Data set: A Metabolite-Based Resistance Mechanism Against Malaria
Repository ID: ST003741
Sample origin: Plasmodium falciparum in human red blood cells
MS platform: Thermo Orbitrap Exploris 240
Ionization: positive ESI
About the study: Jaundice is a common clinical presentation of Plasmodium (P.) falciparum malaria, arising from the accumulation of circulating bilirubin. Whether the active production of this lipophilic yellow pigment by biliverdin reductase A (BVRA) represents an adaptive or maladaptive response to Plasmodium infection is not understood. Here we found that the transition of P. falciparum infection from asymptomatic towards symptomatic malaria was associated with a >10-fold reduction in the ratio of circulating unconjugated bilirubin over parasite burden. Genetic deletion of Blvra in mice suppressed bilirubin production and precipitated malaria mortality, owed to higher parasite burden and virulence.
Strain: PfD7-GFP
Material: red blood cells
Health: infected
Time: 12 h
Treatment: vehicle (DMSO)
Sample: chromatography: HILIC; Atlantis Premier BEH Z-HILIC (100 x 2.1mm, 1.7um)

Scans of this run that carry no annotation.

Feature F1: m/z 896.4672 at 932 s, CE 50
409.5185 100

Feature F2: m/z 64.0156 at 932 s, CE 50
46.4997 100
59.5127 95
51.7203 95
48.3346 94
54.2181 92
58.4906 89
44.9542 88
46.5025 84
60.3120 84
45.0205 83
51.0977 80
54.3662 79
46.9785 77
44.9273 76
42.8283 76
43.5929 75
41.4521 75
44.5407 74
54.4268 73
44.3261 73
50.0161 72
40.9281 72
41.9327 66
52.0483 64

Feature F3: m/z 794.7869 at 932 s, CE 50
110.0716 100
431.9136 54
84.0806 53
114.0149 51
366.8144 48
217.9886 44

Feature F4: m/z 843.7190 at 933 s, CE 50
767.4440 100
654.3466 57
799.4189 56
637.3239 50
553.3066 50

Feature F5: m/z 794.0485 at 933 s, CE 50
110.0718 100
84.0809 99
626.3927 85
751.4278 79
318.9619 72
84.0662 70
136.0152 67
269.7821 60

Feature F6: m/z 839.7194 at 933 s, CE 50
110.0712 100
129.1027 39
120.0811 33
242.0816 16

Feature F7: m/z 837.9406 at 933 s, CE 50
110.0714 100
351.8331 37
389.2363 37
246.9826 36

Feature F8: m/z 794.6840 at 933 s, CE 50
84.0804 100
643.0410 71
363.2515 68
129.1018 66
246.1823 57
244.2287 54

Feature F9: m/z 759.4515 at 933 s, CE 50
654.3607 100
444.6509 80
412.4924 68
438.2452 65
410.1097 62

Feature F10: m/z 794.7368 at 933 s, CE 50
110.0717 100
84.0805 50
86.0961 45
417.4243 41
232.1950 35

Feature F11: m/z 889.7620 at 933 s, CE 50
654.3632 100
656.8405 57

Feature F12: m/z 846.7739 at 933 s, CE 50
747.8605 100
400.1646 90
701.7143 85
602.3124 80

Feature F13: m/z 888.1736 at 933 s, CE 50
110.0713 100
129.1024 59
120.0816 33
111.0407 21

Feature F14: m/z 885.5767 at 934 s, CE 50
466.2334 100

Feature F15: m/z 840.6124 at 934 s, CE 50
767.4440 100
654.3615 84
820.4769 43
553.3094 34
749.4363 31
792.4036 29
726.3942 26
768.4476 26
497.2112 25
819.9059 23
610.3236 23
554.2891 23
484.2751 23
538.2218 22
688.3888 22
698.3776 21
441.1955 20
629.3476 20

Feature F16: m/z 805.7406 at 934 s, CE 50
404.0520 100
668.3561 96

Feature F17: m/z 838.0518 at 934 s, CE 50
110.0715 100
98.1809 40
150.6544 38
297.1984 38
312.7110 37
171.3886 35
157.3157 34

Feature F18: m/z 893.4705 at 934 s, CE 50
654.3545 100
767.4397 97
866.5056 65
806.4438 64
875.9549 63
467.1920 62
823.4104 59
842.4463 57
690.3602 49
425.2239 46

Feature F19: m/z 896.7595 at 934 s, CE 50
654.3623 100
471.2356 66

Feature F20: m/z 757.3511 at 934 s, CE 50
654.3602 100
655.3652 69
553.3054 53
637.3120 46
467.1833 46
693.3784 45
750.4316 41
668.3615 36
636.8508 35
499.7395 31
551.3310 29
521.2920 29
420.1668 29

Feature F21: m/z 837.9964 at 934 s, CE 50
110.0713 100
120.0802 42
257.1656 37
129.1022 36

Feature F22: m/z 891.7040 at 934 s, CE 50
654.3627 100
767.4484 85
655.3608 85
880.4688 73
850.4737 61
749.4359 60
750.4278 58
553.3096 54
513.2574 52
831.1443 49

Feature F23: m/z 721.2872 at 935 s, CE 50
719.1925 100
630.6769 66

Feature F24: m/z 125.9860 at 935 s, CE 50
84.9601 100
108.0441 79
80.2395 52
54.4943 46
85.4858 45

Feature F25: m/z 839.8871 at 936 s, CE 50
110.0710 100
129.1023 33
120.0807 26
228.4297 19
232.3051 11

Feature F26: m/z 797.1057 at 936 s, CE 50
797.1001 100
767.4411 96
654.3558 92
467.1902 53
524.2485 37
772.4206 36
656.3685 36
553.3095 36
621.3508 33
655.3624 31
637.3306 30
768.4413 28
554.3055 26
484.2897 26
693.3799 25
708.3561 25
400.1606 24
774.4093 24
772.9263 23
777.4298 23
742.4144 23
726.3889 23
693.8907 23
791.4016 23
577.3116 22
536.2708 21
412.2240 21
471.2677 21

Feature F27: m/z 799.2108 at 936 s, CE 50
773.4265 100
654.3624 57
772.9161 52
768.4448 47
476.1863 36

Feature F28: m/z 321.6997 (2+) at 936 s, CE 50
129.1024 100
127.0505 85
84.0810 69
70.0653 69
226.1561 33
70.0289 33
228.4219 30
80.3961 25
94.4565 25
254.1710 24
155.2399 24
153.6484 23
83.3155 23
81.3945 22
139.7658 21

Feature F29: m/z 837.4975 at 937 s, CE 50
110.0715 100
120.0806 46
138.4322 29
293.4797 28
296.4914 27
124.8046 26
128.0737 25

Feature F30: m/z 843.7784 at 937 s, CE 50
654.3585 100
832.8311 74
767.4410 69
773.4384 50
843.7785 47
840.4453 47
693.3873 46
839.2177 44
772.9278 39
772.4167 39
509.2862 31
